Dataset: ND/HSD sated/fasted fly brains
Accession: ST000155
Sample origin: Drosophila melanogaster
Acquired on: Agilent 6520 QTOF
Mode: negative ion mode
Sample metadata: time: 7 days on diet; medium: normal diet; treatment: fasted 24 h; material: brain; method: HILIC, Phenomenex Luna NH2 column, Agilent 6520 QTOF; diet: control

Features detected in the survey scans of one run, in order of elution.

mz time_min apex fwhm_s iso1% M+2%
186.974 32.74 1.3e3 67 - -
247.052 32.74 1.0e3 8 - -
194.903 32.74 8.2e2 8 - -
499.843 32.74 7.6e2 12 - -
235.181 32.75 9.2e2 24 - -
253.018 32.77 1.1e3 7 - -
314.904 32.77 9.6e2 62 - -
259.920 32.79 1.2e3 7 - -
552.819 32.79 8.3e2 86 - -
430.833 32.79 7.8e2 81 - -
227.201 32.80 7.2e2 26 - -
212.911 32.82 9.1e2 21 - -
477.839 32.84 8.7e2 109 - -
415.874 32.87 9.6e2 40 - -
710.467 32.87 8.7e2 34 83 -
235.182 32.89 8.9e2 42 - -
724.489 32.89 6.7e2 22 - -
168.963 32.90 7.3e2 45 - -
233.044 32.92 1.1e3 14 - -
115.076 32.92 1.1e3 55 - -
552.814 32.92 7.4e2 7 - -
580.814 32.92 7.2e2 80 - -
434.970 32.94 8.8e2 24 - -
399.863 32.94 7.4e2 51 - -
533.810 32.94 7.0e2 24 - -
519.844 32.97 8.4e2 6 - -
134.972 32.97 6.8e2 78 - -
234.922 32.99 1.7e3 200 - -
150.937 33.00 1.2e3 33 - -
288.909 33.02 2.0e3 283 - -
177.041 33.02 1.2e3 35 - -
358.881 33.02 9.6e2 15 - -
330.916 33.02 8.7e2 54 - -
173.076 33.02 7.7e2 38 - -
272.883 33.02 6.7e2 11 - -
374.854 33.05 8.2e2 33 - -
691.981 33.07 1.0e3 16 - -
176.930 33.07 7.2e2 40 - -
274.880 33.09 1.6e3 84 - -
435.086 33.09 1.3e3 31 - -
354.855 33.09 7.0e2 44 - -
710.969 33.10 8.7e2 22 - -
364.889 33.10 8.1e2 14 - -
318.888 33.14 1.3e3 78 - -
314.900 33.14 8.8e2 10 - -
209.065 33.14 7.8e2 9 - -
259.920 33.15 1.1e3 28 - -
536.804 33.17 8.4e2 32 - -
272.879 33.17 7.3e2 5 - -
723.988 33.19 6.7e2 6 - -
413.867 33.20 7.7e2 9 - -
968.999 33.22 1.1e3 57 - -
370.871 33.22 9.3e2 8 - -
710.478 33.22 7.2e2 23 - -
261.058 33.22 7.2e2 13 - -
194.939 33.24 1.8e3 26 - -
141.016 33.24 8.6e2 51 - -
605.998 33.24 6.8e2 68 - -
259.922 33.29 9.1e2 11 - -
502.835 33.29 6.7e2 31 - -
120.038 33.32 1.2e3 46 - -
638.782 33.32 7.7e2 19 - -
253.020 33.34 1.1e3 107 - -
434.975 33.34 8.3e2 7 - -
533.810 33.34 8.0e2 38 - -
399.860 33.34 7.3e2 18 - -
294.889 33.35 9.3e2 32 - -
724.484 33.35 7.1e2 37 - -
176.931 33.37 7.8e2 20 - -
270.880 33.39 1.8e3 141 - -
285.046 33.39 1.5e3 49 - -
209.067 33.39 8.5e2 9 - -
114.927 33.39 8.1e2 15 - -
519.843 33.39 7.2e2 11 - -
137.937 33.42 6.8e2 13 - -
560.803 33.42 6.7e2 13 - -
312.906 33.44 1.7e3 44 31 -
254.904 33.44 7.6e2 20 - -
519.847 33.45 9.0e2 61 - -
150.935 33.47 1.0e3 26 - -
212.914 33.47 8.6e2 36 - -
174.059 33.47 6.7e2 8 - -
577.818 33.50 9.4e2 56 - -
260.918 33.52 7.8e2 18 - -
177.041 33.54 1.1e3 18 - -
233.045 33.54 1.0e3 15 - -
294.888 33.59 8.5e2 16 - -
434.972 33.59 7.0e2 8 - -
294.893 33.60 7.7e2 11 - -
199.170 33.60 7.6e2 66 - -
209.067 33.62 1.2e3 14 - -
214.913 33.62 1.0e3 45 - -
256.236 33.62 7.0e2 39 - -
205.159 33.62 6.9e2 49 - -
259.920 33.64 1.1e3 91 - -
235.179 33.64 8.0e2 9 - -
138.019 33.65 6.8e2 28 - -
192.904 33.67 1.1e3 15 - -
314.899 33.67 6.6e2 14 - -
364.887 33.69 6.8e2 16 - -
440.874 33.70 1.4e3 13 - -
442.868 33.70 6.8e2 21 - -
194.938 33.72 1.7e3 72 - -
536.806 33.74 1.0e3 36 - -
293.893 33.75 8.5e2 8 - -
311.904 33.75 7.1e2 20 - -
94.982 33.75 6.9e2 30 - -
691.981 33.77 9.7e2 13 - -
150.936 33.77 9.4e2 25 - -
312.984 33.77 7.3e2 20 - -
192.902 33.79 1.5e3 47 - -
171.139 33.79 1.2e3 17 - -
247.050 33.79 1.2e3 37 - -
330.988 33.82 6.9e2 11 - -
287.913 33.84 8.0e2 9 - -
176.927 33.85 8.0e2 23 - -
358.878 33.87 1.1e3 65 - -
235.183 33.87 7.9e2 7 - -
98.952 33.87 7.2e2 58 - -
120.037 33.89 1.1e3 34 - -
1042.041 33.95 1.2e3 15 - -
141.015 33.95 9.0e2 24 - -
710.472 33.95 8.0e2 34 - -
214.913 33.97 1.1e3 98 - -
807.991 33.97 8.0e2 50 - -
1031.980 33.99 8.8e2 106 - -
177.041 34.00 1.1e3 13 - -
274.881 34.02 1.1e3 18 - -
339.895 34.02 6.7e2 28 - -
235.182 34.04 9.8e2 13 - -
439.873 34.04 8.6e2 19 - -
434.971 34.04 7.0e2 37 - -
314.897 34.04 6.8e2 12 - -
380.899 34.05 7.9e2 9 - -
330.912 34.07 8.2e2 16 - -
1016.988 34.07 7.5e2 37 - -
209.067 34.07 7.5e2 15 - -
212.908 34.07 7.1e2 9 - -
209.071 34.09 8.6e2 14 - -
458.830 34.09 7.9e2 74 - -
173.076 34.09 6.7e2 20 - -
293.889 34.10 9.2e2 26 - -
311.904 34.12 9.1e2 5 - -
374.854 34.12 7.0e2 33 - -
285.099 34.13 2.0e3 134 - -
247.047 34.13 1.5e3 27 - -
193.054 34.13 1.4e3 236 - -
212.074 34.13 7.3e2 59 - -
706.993 34.13 7.1e2 48 - -
176.930 34.13 7.1e2 11 - -
435.086 34.15 9.6e2 16 - -
112.984 34.15 9.1e2 10 - -
314.903 34.15 7.5e2 12 - -
114.926 34.17 8.2e2 26 - -
272.881 34.17 7.2e2 6 - -
150.940 34.18 7.9e2 9 - -
168.962 34.18 6.8e2 18 - -
171.138 34.20 1.2e3 33 - -
536.809 34.20 7.4e2 40 - -
173.076 34.20 6.9e2 23 - -
330.916 34.22 8.1e2 9 - -
457.832 34.25 8.8e2 23 - -
212.915 34.25 7.8e2 11 - -
209.070 34.27 6.9e2 11 - -
578.817 34.28 1.9e3 28 - -
176.927 34.28 9.5e2 16 - -
311.908 34.28 6.8e2 17 - -
312.986 34.30 9.2e2 11 - -
199.170 34.30 7.2e2 25 - -
227.202 34.32 7.0e2 5 - -
439.873 34.33 7.9e2 13 - -
287.911 34.33 7.4e2 37 - -
260.918 34.35 7.6e2 31 - -
439.878 34.35 7.0e2 17 - -
395.869 34.37 1.9e3 14 - -
283.264 34.38 1.8e3 271 - -
855.981 34.40 7.3e2 13 - -
710.467 34.43 8.2e2 7 - -
312.907 34.45 1.6e3 88 - -
193.056 34.45 1.2e3 15 - -
318.885 34.45 1.0e3 11 - -
500.836 34.47 8.5e2 27 - -
285.046 34.48 1.3e3 47 - -
141.017 34.48 8.0e2 26 - -
196.903 34.48 6.8e2 14 - -
177.041 34.50 1.3e3 15 - -
209.066 34.50 8.0e2 12 - -
294.891 34.52 8.0e2 14 - -
435.083 34.55 1.2e3 74 - -
275.107 34.55 7.0e2 43 - -
439.875 34.60 8.8e2 15 - -
261.059 34.60 6.7e2 50 - -
177.040 34.67 9.9e2 10 - -
176.926 34.67 8.4e2 9 - -
283.265 34.70 1.3e3 22 - -
807.989 34.72 7.1e2 17 - -
274.880 34.73 1.2e3 58 - -
212.913 34.75 8.1e2 23 - -
723.478 34.75 7.2e2 23 64 -
171.141 34.78 1.1e3 8 - -
